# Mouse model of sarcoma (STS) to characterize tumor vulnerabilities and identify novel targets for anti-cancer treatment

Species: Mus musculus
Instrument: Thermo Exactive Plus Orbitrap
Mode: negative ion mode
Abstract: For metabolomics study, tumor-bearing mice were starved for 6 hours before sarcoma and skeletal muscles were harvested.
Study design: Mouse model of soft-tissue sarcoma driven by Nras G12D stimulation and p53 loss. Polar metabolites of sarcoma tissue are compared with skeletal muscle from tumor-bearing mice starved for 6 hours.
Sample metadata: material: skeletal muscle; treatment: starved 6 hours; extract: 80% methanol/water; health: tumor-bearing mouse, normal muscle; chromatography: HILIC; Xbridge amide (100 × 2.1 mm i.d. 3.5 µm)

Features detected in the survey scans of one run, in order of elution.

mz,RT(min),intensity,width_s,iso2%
167.013,2.41,6.0e4,18,-
178.018,2.41,5.9e4,13,-
115.921,2.41,5.4e4,9,-
198.024,2.41,4.2e4,9,-
82.954,2.41,4.0e4,11,-
534.356,2.41,3.9e4,6,-
172.991,2.41,3.4e4,7,-
212.002,2.41,3.1e4,12,-
144.067,2.41,3.1e4,10,-
110.976,2.41,2.5e4,9,-
190.051,2.41,1.0e4,27,-
159.030,2.41,7.6e3,15,-
94.981,2.43,2.9e5,21,-
114.936,2.43,2.0e5,16,-
155.002,2.43,1.7e5,17,-
325.184,2.43,1.4e5,11,-
167.021,2.43,1.3e5,12,-
79.957,2.43,1.1e5,18,-
153.982,2.43,1.1e5,20,-
112.955,2.43,9.5e4,22,-
116.934,2.43,9.1e4,21,-
300.040,2.43,8.8e4,19,-
165.019,2.43,8.6e4,16,-
339.200,2.43,7.6e4,7,-
483.361,2.43,6.3e4,10,-
223.039,2.43,4.6e4,12,-
106.981,2.43,4.2e4,15,-
119.035,2.43,4.1e4,14,-
325.108,2.43,3.6e4,11,-
223.997,2.43,2.7e4,7,-
126.003,2.43,2.6e4,6,-
135.031,2.43,1.4e4,15,-
191.108,2.43,1.0e4,27,-
152.002,2.45,2.0e5,21,-
311.169,2.45,1.4e5,11,-
117.929,2.45,7.1e4,18,-
773.538,2.45,6.2e4,10,-
297.153,2.45,5.6e4,11,-
180.034,2.45,5.3e4,16,-
148.980,2.45,4.8e4,16,-
